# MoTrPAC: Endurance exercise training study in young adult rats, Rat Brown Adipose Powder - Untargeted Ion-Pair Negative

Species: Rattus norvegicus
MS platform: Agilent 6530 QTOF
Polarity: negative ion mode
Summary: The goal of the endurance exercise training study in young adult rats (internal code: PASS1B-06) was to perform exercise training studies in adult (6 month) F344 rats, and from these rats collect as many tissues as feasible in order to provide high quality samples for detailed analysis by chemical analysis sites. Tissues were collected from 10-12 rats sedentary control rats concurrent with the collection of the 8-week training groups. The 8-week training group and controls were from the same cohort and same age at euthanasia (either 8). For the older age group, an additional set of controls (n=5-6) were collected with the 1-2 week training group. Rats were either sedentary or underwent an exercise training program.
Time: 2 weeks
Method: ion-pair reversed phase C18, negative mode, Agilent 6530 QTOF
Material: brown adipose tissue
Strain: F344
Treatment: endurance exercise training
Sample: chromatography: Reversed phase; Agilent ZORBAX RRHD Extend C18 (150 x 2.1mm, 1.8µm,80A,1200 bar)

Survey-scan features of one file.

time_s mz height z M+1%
236 534.922 2.8e3 - -
236 482.984 2.4e3 - -
237 299.006 9.1e3 1 12
237 410.937 2.9e3 - -
237 510.935 2.7e3 - -
237 318.976 2.7e3 - -
237 296.900 2.4e3 - -
237 518.951 2.2e3 - -
238 381.009 6.1e3 - -
238 576.939 2.9e3 - -
238 618.925 2.4e3 - -
238 440.969 2.4e3 - -
239 267.936 5.9e3 - -
239 574.945 3.2e3 - -
239 334.977 2.5e3 - -
239 558.959 2.4e3 - -
240 316.979 5.7e3 - -
240 434.951 3.3e3 - -
240 638.973 2.4e3 - -
240 251.973 2.2e3 - -
241 398.982 6.2e3 - -
241 374.992 5.9e3 - -
241 556.971 4.2e3 - -
241 456.996 4.0e3 - -
241 435.966 3.7e3 - -
241 598.958 3.2e3 - -
241 455.994 2.8e3 - -
241 538.999 2.6e3 - -
242 498.983 3.7e3 - -
242 574.950 3.1e3 - -
242 400.981 3.1e3 - -
242 314.873 2.5e3 - -
243 141.017 8.9e3 - -
243 422.997 5.4e3 - -
243 516.955 5.4e3 - -
243 416.979 3.5e3 - -
243 505.000 2.5e3 - -
244 474.968 6.2e3 - -
245 118.926 2.8e3 - -
248 476.965 2.5e3 - -
248 656.953 2.2e3 - -
249 463.012 3.2e3 - -
249 580.986 2.6e3 - -
249 531.921 2.6e3 - -
250 529.924 4.7e3 - -
250 347.946 4.2e3 - -
250 511.952 3.6e3 - -
250 494.938 2.6e3 - -
251 429.950 5.1e3 - -
251 592.939 2.2e3 - -
252 392.965 5.8e3 - -
252 130.945 5.1e3 - -
252 605.911 2.5e3 - -
252 449.918 2.4e3 - -
252 209.964 2.3e3 - -
253 480.985 4.5e3 - -
253 394.961 2.6e3 - -
253 431.943 2.4e3 - -
254 232.976 2.3e3 - -
255 124.008 3.2e3 - -
257 132.031 6.7e3 - -
257 244.964 2.6e3 - -
257 247.973 2.4e3 - -
258 287.050 8.5e3 - -
258 231.957 6.4e3 - -
258 229.998 5.2e3 - -
258 317.980 5.1e3 - -
258 303.015 4.8e3 - -
258 480.946 2.3e3 - -
258 442.069 2.3e3 - -
258 291.063 2.3e3 - -
259 436.053 4.6e3 - -
259 320.988 3.9e3 - -
259 200.973 3.1e3 - -
259 325.000 2.6e3 - -
259 386.987 2.4e3 - -
262 266.947 1.2e4 - -
263 335.049 9.3e3 1 17
263 124.015 2.9e3 - -
263 373.026 2.3e3 - -
264 197.032 1.0e4 - -
264 342.983 3.9e3 - -
264 300.953 2.9e3 - -
264 166.013 2.5e3 - -
265 325.010 2.8e3 - -
266 364.966 3.4e3 - -
266 482.983 2.5e3 - -
267 341.001 2.4e3 - -
271 365.136 4.0e3 - -
271 556.971 3.9e3 - -
271 456.996 3.5e3 - -
271 605.912 2.8e3 - -
271 367.916 2.8e3 - -
271 574.946 2.3e3 - -
271 318.975 2.3e3 - -
271 576.941 2.2e3 - -
272 435.965 3.2e3 - -
272 498.984 2.8e3 - -
272 412.934 2.5e3 - -
272 390.859 2.4e3 - -
273 299.006 7.1e3 - -
273 374.992 5.5e3 - -
273 511.952 4.0e3 - -
273 516.954 3.5e3 - -
273 463.012 3.3e3 - -
273 423.001 2.9e3 - -
273 289.883 2.7e3 - -
274 381.009 4.5e3 - -
274 474.968 4.4e3 1 32
274 434.951 4.0e3 - -
274 394.965 2.7e3 - -
274 416.980 2.7e3 - -
274 593.954 2.4e3 - -
275 398.982 5.9e3 - -
275 392.965 5.5e3 - -
275 529.924 5.2e3 1 31
275 429.950 4.8e3 - -
275 611.924 2.6e3 - -
276 316.979 4.9e3 - -
276 480.984 4.2e3 - -
276 538.996 2.4e3 - -
277 207.967 2.2e3 - -
279 480.050 2.3e3 - -
279 373.992 2.2e3 - -
279 537.003 2.2e3 - -
280 404.064 7.0e3 1 29
280 422.037 5.2e3 1 28
280 509.121 4.9e3 1 40
280 118.925 4.2e3 - -
280 527.095 3.7e3 - -
280 334.920 3.4e3 - -
280 337.928 3.3e3 - -
280 124.008 3.2e3 - -
280 498.020 3.1e3 - -
280 328.078 3.1e3 - -
280 280.013 2.8e3 - -
280 346.055 2.6e3 - -
280 580.026 2.5e3 1 56
280 603.079 2.2e3 - -
281 351.133 1.2e4 1 24
281 442.084 1.2e4 1 30
281 246.075 1.1e4 1 13
281 337.026 1.0e4 1 34
281 427.119 7.6e3 1 32
281 500.002 5.6e3 - -
281 445.091 5.5e3 1 29
281 360.164 4.6e3 - -
281 372.993 4.4e3 - -
281 524.086 3.8e3 1 40
281 103.921 3.7e3 - -
281 451.114 3.6e3 - -
281 173.962 3.6e3 - -
281 485.033 3.6e3 - -
281 532.177 3.4e3 - -
281 173.102 2.9e3 - -
281 486.066 2.9e3 - -
281 470.977 2.9e3 - -
281 509.029 2.9e3 - -
281 614.180 2.7e3 - -
281 342.029 2.7e3 - -
281 482.992 2.5e3 - -
281 550.150 2.4e3 - -
281 503.007 2.4e3 - -
281 478.052 2.4e3 - -
281 199.852 2.4e3 - -
281 436.149 2.4e3 - -
281 303.990 2.3e3 - -
281 591.123 2.2e3 - -
282 322.061 1.1e4 1 24
282 340.034 5.9e3 - -
282 419.030 4.4e3 - -
282 504.040 4.4e3 1 33
282 501.028 3.8e3 - -
282 433.136 2.7e3 - -
282 609.099 2.6e3 1 59
282 634.976 2.5e3 - -
283 394.949 4.2e3 - -
283 552.974 2.2e3 - -
284 556.968 2.2e3 - -
290 556.971 2.4e3 - -
292 476.962 2.2e3 - -
294 353.963 2.8e3 - -
295 383.115 3.7e3 1 28
296 1075.132 2.3e3 - -
297 365.920 9.5e3 - -
297 645.089 7.0e3 1 27
297 660.054 4.2e3 1 30
297 410.939 4.0e3 - -
297 407.907 2.3e3 - -
298 447.923 5.7e3 - -
298 603.042 5.2e3 1 28
298 997.189 5.0e3 1 36
298 367.916 4.3e3 - -
298 627.018 3.7e3 - -
298 368.924 2.9e3 - -
298 600.031 2.4e3 - -
299 236.972 5.7e3 - -
299 585.072 2.9e3 - -
300 657.947 3.1e3 - -
300 489.106 2.8e3 - -
300 523.908 2.3e3 - -
301 529.925 5.0e3 - -
301 605.911 2.7e3 - -
301 370.922 2.2e3 - -
307 516.956 2.7e3 - -
309 517.142 2.6e3 - -
309 394.960 2.3e3 - -
310 525.005 4.6e3 1 41
311 447.061 5.7e3 1 37
311 463.025 4.1e3 1 38
311 573.967 2.4e3 - -
312 455.995 2.7e3 - -
312 274.105 2.4e3 - -
313 209.964 2.3e3 - -
314 871.140 2.2e3 - -
315 491.964 2.8e3 - -
316 549.038 4.1e3 - -
316 124.008 2.6e3 - -
316 416.980 2.5e3 - -
318 891.113 1.1e4 1 28
318 560.994 4.6e3 - -
318 913.095 4.3e3 1 37
318 579.970 3.7e3 - -
318 515.974 2.3e3 - -
319 544.979 1.2e4 1 26
319 543.021 7.4e3 - -
319 557.985 4.9e3 1 54
319 625.023 2.7e3 - -
319 593.952 2.6e3 - -
319 400.978 2.6e3 - -
319 580.980 2.3e3 - -
320 449.917 3.5e3 - -
320 504.935 3.2e3 - -
320 566.960 3.1e3 - -
320 462.925 2.8e3 - -
320 415.980 2.8e3 - -
321 249.979 1.1e4 1 11
321 141.017 8.6e3 - -
321 679.194 7.4e3 1 37
321 267.935 6.5e3 1 17
321 189.957 5.2e3 - -
321 347.946 5.0e3 - -
321 325.903 2.3e3 - -
322 779.120 4.5e3 - -
322 331.981 2.4e3 - -
323 432.984 6.6e3 1 25
323 415.063 5.9e3 - -
323 445.992 2.7e3 - -
323 472.978 2.2e3 - -
326 293.048 4.8e3 - -
326 293.018 4.6e3 - -
326 195.051 3.1e3 - -
326 283.930 2.3e3 - -
326 292.992 2.3e3 - -
327 135.030 8.5e3 - -
327 241.012 5.8e3 - -
327 247.965 3.9e3 - -
327 332.976 2.5e3 1 35
328 250.975 3.2e3 - -
328 340.937 2.3e3 - -
332 412.954 3.9e3 - -
332 549.976 2.5e3 - -
333 453.009 4.7e3 - -
333 668.988 4.1e3 1 37
333 1170.065 3.6e3 1 94
333 481.959 3.3e3 - -
333 651.068 3.0e3 - -
333 604.999 2.8e3 - -
333 461.987 2.5e3 - -
333 667.036 2.5e3 - -
333 421.938 2.5e3 - -
333 470.985 2.4e3 - -
333 503.941 2.3e3 - -
334 388.979 1.2e4 1 17
334 645.051 8.2e3 1 21
334 371.007 7.8e3 - -
334 431.028 7.6e3 1 18
334 385.971 7.4e3 - -
334 403.981 6.7e3 - -
334 865.091 6.2e3 - -
334 874.039 6.0e3 1 73
334 386.978 5.7e3 - -
334 603.003 5.5e3 - -
334 859.076 5.5e3 - -
334 422.932 5.0e3 - -
334 467.973 4.9e3 1 39
334 1139.136 4.9e3 - -
334 405.977 4.7e3 - -
334 1133.119 4.7e3 - -
334 747.048 4.6e3 - -
334 621.976 4.2e3 1 42
334 437.044 3.6e3 - -
334 355.961 3.2e3 - -
334 1155.102 3.1e3 - -
334 561.929 3.0e3 - -
334 543.961 2.9e3 - -
334 407.954 2.6e3 - -
334 896.019 2.5e3 1 73
334 441.944 2.4e3 - -
335 473.002 1.1e4 1 31
335 102.976 7.5e3 - -
335 442.073 4.5e3 - -
335 258.979 3.5e3 - -
335 319.000 3.0e3 - -
335 443.890 2.9e3 - -
336 214.989 4.9e3 - -
336 433.177 4.1e3 - -
336 362.292 3.8e3 - -
336 465.065 2.9e3 - -
336 363.921 2.8e3 - -
337 232.976 5.4e3 - -
337 517.975 4.1e3 - -
337 485.031 3.6e3 - -
337 201.958 2.7e3 - -
337 462.928 2.6e3 - -
337 258.865 2.5e3 - -
338 469.037 2.9e3 - -
339 99.926 4.6e3 - -
339 317.968 4.3e3 - -
339 146.046 3.6e3 - -
339 479.916 3.0e3 - -
339 615.893 2.5e3 - -
339 413.002 2.5e3 - -
339 427.962 2.3e3 - -
340 132.924 9.0e3 - -
340 303.953 8.5e3 1 31
340 402.946 6.0e3 - -
340 342.925 5.5e3 - -
340 115.921 4.8e3 - -
340 288.950 3.9e3 - -
340 424.927 3.8e3 - -
340 528.185 3.5e3 - -
340 202.930 3.2e3 - -
340 344.920 2.7e3 - -
340 426.924 2.6e3 - -
340 290.946 2.4e3 - -
340 323.959 2.3e3 - -
341 595.936 1.2e4 1 48
341 363.974 8.8e3 1 22
341 369.007 8.4e3 1 26
341 399.939 7.8e3 1 19
341 135.030 5.7e3 - -
341 365.036 5.2e3 - -
341 384.974 5.0e3 - -
341 57.035 4.5e3 - -
341 444.994 4.3e3 - -
341 273.942 3.7e3 - -
341 575.936 3.7e3 1 34
341 330.999 3.6e3 - -
341 270.978 3.2e3 - -
341 433.962 3.1e3 - -
341 368.951 2.7e3 - -
341 431.963 2.5e3 - -
341 324.094 2.4e3 - -
341 124.988 2.3e3 - -
341 404.939 2.3e3 - -
341 377.989 2.3e3 - -
342 493.017 9.4e3 1 30
342 496.026 7.8e3 - -
342 175.025 7.0e3 - -
342 111.009 5.7e3 - -
342 100.934 5.5e3 - -
342 499.952 5.0e3 - -
342 308.988 5.0e3 - -
342 145.014 4.9e3 - -
342 481.943 4.8e3 1 32
342 593.946 4.3e3 1 35
342 189.004 3.1e3 - -
342 689.014 3.1e3 - -
342 85.030 3.1e3 - -
342 181.012 3.0e3 - -
342 251.017 3.0e3 - -
342 677.938 2.9e3 1 67
342 518.887 2.7e3 - -
342 533.185 2.4e3 - -
342 526.998 2.4e3 - -
342 525.044 2.3e3 - -
342 444.938 2.2e3 - -
343 439.043 1.0e4 1 24
343 380.029 3.7e3 - -
343 352.981 3.5e3 - -
343 586.098 3.0e3 - -
343 286.950 2.9e3 - -
343 475.008 2.9e3 - -
343 593.030 2.9e3 - -
343 517.964 2.7e3 - -
343 255.013 2.5e3 - -
344 382.030 5.1e3 - -
344 498.022 3.0e3 - -
344 385.957 2.6e3 - -
344 399.027 2.6e3 - -
344 645.121 2.5e3 - -
344 302.067 2.4e3 - -
345 531.126 2.8e3 - -
345 345.962 2.8e3 - -
345 370.954 2.4e3 - -
345 434.985 2.4e3 - -
345 463.934 2.2e3 - -
346 471.105 4.2e3 - -
346 263.938 2.2e3 - -
